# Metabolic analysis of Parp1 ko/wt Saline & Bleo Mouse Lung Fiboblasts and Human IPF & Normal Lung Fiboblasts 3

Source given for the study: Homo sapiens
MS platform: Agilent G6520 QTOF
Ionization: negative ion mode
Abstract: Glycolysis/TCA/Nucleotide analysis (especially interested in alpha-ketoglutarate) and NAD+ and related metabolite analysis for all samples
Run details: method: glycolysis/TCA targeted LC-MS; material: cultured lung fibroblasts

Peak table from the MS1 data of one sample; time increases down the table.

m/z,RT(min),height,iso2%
281.248,12.33,9.7e2,-
693.965,12.33,5.8e2,-
250.981,12.35,5.1e2,-
199.802,12.35,4.9e2,-
299.004,12.36,9.5e2,-
305.020,12.36,8.4e2,-
132.898,12.36,6.5e2,-
856.982,12.36,5.8e2,-
271.088,12.36,5.1e2,-
192.069,12.38,6.6e2,-
209.935,12.39,5.7e2,-
330.914,12.39,5.5e2,-
253.215,12.41,8.0e2,-
487.289,12.41,6.2e2,-
199.804,12.41,5.1e2,-
208.072,12.43,7.1e2,-
250.040,12.43,6.8e2,-
187.095,12.49,4.9e2,-
92.927,12.51,7.3e2,-
130.089,12.53,6.0e2,-
423.090,12.53,5.9e2,-
1007.998,12.53,5.6e2,-
271.158,12.53,5.6e2,-
755.990,12.56,8.3e2,-
94.925,12.56,6.2e2,-
271.154,12.58,5.1e2,-
417.074,12.59,5.1e2,-
130.085,12.61,6.3e2,-
271.088,12.61,5.0e2,-
253.216,12.63,7.3e2,-
235.179,12.63,6.7e2,-
142.022,12.64,7.7e2,-
152.938,12.66,6.6e2,-
171.132,12.68,1.0e3,-
305.025,12.68,6.1e2,-
177.036,12.68,5.9e2,-
118.970,12.68,5.1e2,-
129.091,12.69,8.6e2,-
325.012,12.71,7.5e2,-
142.020,12.71,7.3e2,-
255.821,12.71,5.4e2,-
199.805,12.73,5.2e2,-
1063.026,12.73,5.1e2,-
959.987,12.74,1.1e3,-
299.006,12.74,7.6e2,-
199.169,12.74,7.4e2,-
162.838,12.76,6.7e2,-
856.973,12.76,6.7e2,-
279.230,12.76,5.9e2,-
271.153,12.76,5.2e2,-
347.093,12.78,6.8e2,-
709.939,12.78,5.6e2,-
939.997,12.78,4.9e2,-
121.032,12.79,9.3e2,-
250.040,12.81,5.9e2,-
330.917,12.81,5.5e2,-
288.911,12.83,6.3e2,-
286.910,12.84,8.8e2,-
132.899,12.84,5.7e2,-
192.069,12.84,5.1e2,-
299.002,12.86,6.8e2,-
435.083,12.86,5.9e2,-
258.920,12.88,7.5e2,-
177.030,12.88,6.0e2,-
181.008,12.88,5.0e2,-
345.086,12.89,1.0e3,-
305.023,12.89,6.1e2,-
271.157,12.89,5.4e2,-
270.939,12.91,6.0e2,-
882.018,12.93,5.3e2,-
1063.019,12.96,5.6e2,-
347.083,12.96,5.4e2,-
152.935,12.97,5.1e2,-
755.983,12.99,1.0e3,-
152.937,12.99,6.9e2,-
388.129,12.99,5.3e2,-
1034.987,12.99,5.2e2,-
258.918,13.01,8.5e2,-
325.016,13.01,7.0e2,-
195.809,13.02,9.3e2,-
417.071,13.02,7.8e2,-
305.023,13.02,6.7e2,-
208.071,13.04,8.1e2,-
174.989,13.06,7.5e2,-
693.970,13.06,5.4e2,-
978.974,13.06,4.9e2,-
316.060,13.07,8.6e2,-
116.071,13.07,6.9e2,-
118.968,13.07,5.5e2,-
235.182,13.09,6.7e2,-
270.939,13.09,6.3e2,-
199.167,13.09,5.7e2,-
339.028,13.09,5.6e2,-
728.993,13.11,5.7e2,-
345.089,13.12,9.8e2,-
195.035,13.12,8.0e2,-
856.981,13.12,7.7e2,-
470.251,13.12,6.5e2,-
487.282,13.14,7.5e2,-
329.087,13.16,5.4e2,-
316.064,13.16,5.1e2,-
263.050,13.17,7.9e2,-
209.070,13.17,6.0e2,-
173.956,13.19,5.9e2,-
271.086,13.19,5.6e2,-
276.046,13.19,5.3e2,-
209.934,13.19,4.9e2,-
281.247,13.21,1.1e3,-
470.258,13.21,6.5e2,-
132.898,13.22,7.3e2,-
417.075,13.22,6.6e2,-
487.285,13.24,5.7e2,-
116.927,13.26,5.8e2,-
262.059,13.27,5.1e2,-
470.253,13.31,9.2e2,-
136.931,13.34,7.9e2,-
250.982,13.34,5.8e2,-
263.050,13.36,1.0e3,-
160.838,13.36,8.6e2,-
276.049,13.37,6.9e2,-
116.073,13.37,5.7e2,-
176.983,13.39,9.9e2,-
330.920,13.39,6.0e2,-
305.023,13.41,7.5e2,-
487.287,13.41,6.2e2,-
160.841,13.44,9.2e2,-
316.060,13.44,8.2e2,-
958.242,13.44,6.0e2,-
192.959,13.44,5.5e2,-
192.069,13.44,5.5e2,-
269.246,13.46,6.0e2,-
199.168,13.46,5.7e2,-
435.085,13.47,5.8e2,-
347.088,13.49,6.4e2,-
271.080,13.49,5.5e2,-
325.021,13.51,8.2e2,-
195.033,13.51,7.9e2,-
223.020,13.51,6.4e2,-
199.803,13.51,5.6e2,-
299.005,13.52,8.2e2,-
253.217,13.52,6.4e2,-
1176.233,13.52,6.2e2,-
472.249,13.55,5.3e2,-
489.274,13.57,5.2e2,-
270.936,13.59,6.2e2,-
173.955,13.59,5.2e2,-
423.094,13.60,5.3e2,-
174.954,13.62,7.8e2,-
92.927,13.62,4.9e2,-
1080.008,13.64,7.6e2,-
121.028,13.65,1.0e3,-
1008.001,13.65,5.6e2,-
199.806,13.65,5.3e2,-
487.279,13.67,8.9e2,-
258.921,13.67,8.4e2,-
208.069,13.67,6.4e2,-
417.069,13.67,5.8e2,-
187.099,13.67,5.3e2,-
978.976,13.69,6.4e2,-
305.019,13.69,6.0e2,-
435.082,13.70,5.2e2,-
116.927,13.70,5.0e2,-
663.336,13.72,4.9e2,-
253.216,13.74,5.9e2,-
513.287,13.74,5.0e2,-
325.016,13.75,9.4e2,-
257.817,13.75,7.1e2,-
984.004,13.77,1.1e3,-
209.931,13.77,6.7e2,-
487.287,13.79,7.6e2,-
417.073,13.79,6.2e2,-
185.154,13.79,4.9e2,-
136.934,13.82,6.1e2,-
250.037,13.82,5.9e2,-
258.922,13.84,8.6e2,-
227.200,13.85,1.1e3,-
208.071,13.85,9.6e2,-
173.956,13.85,5.5e2,-
339.027,13.85,5.0e2,-
234.921,13.85,4.9e2,-
982.308,13.87,8.1e2,-
388.130,13.87,7.6e2,-
187.095,13.89,5.1e2,-
487.284,13.92,8.6e2,-
176.987,13.92,6.4e2,-
130.086,13.94,7.3e2,-
327.015,13.95,6.0e2,-
135.895,13.97,1.1e3,-
728.994,13.97,5.4e2,-
709.944,13.97,5.0e2,-
162.838,13.99,6.0e2,-
693.970,13.99,5.7e2,-
327.021,13.99,5.4e2,-
158.081,14.00,6.0e2,-
161.840,14.00,5.1e2,-
330.916,14.04,7.6e2,-
162.836,14.04,6.9e2,-
305.021,14.04,5.1e2,-
257.816,14.04,5.0e2,-
316.065,14.05,5.0e2,-
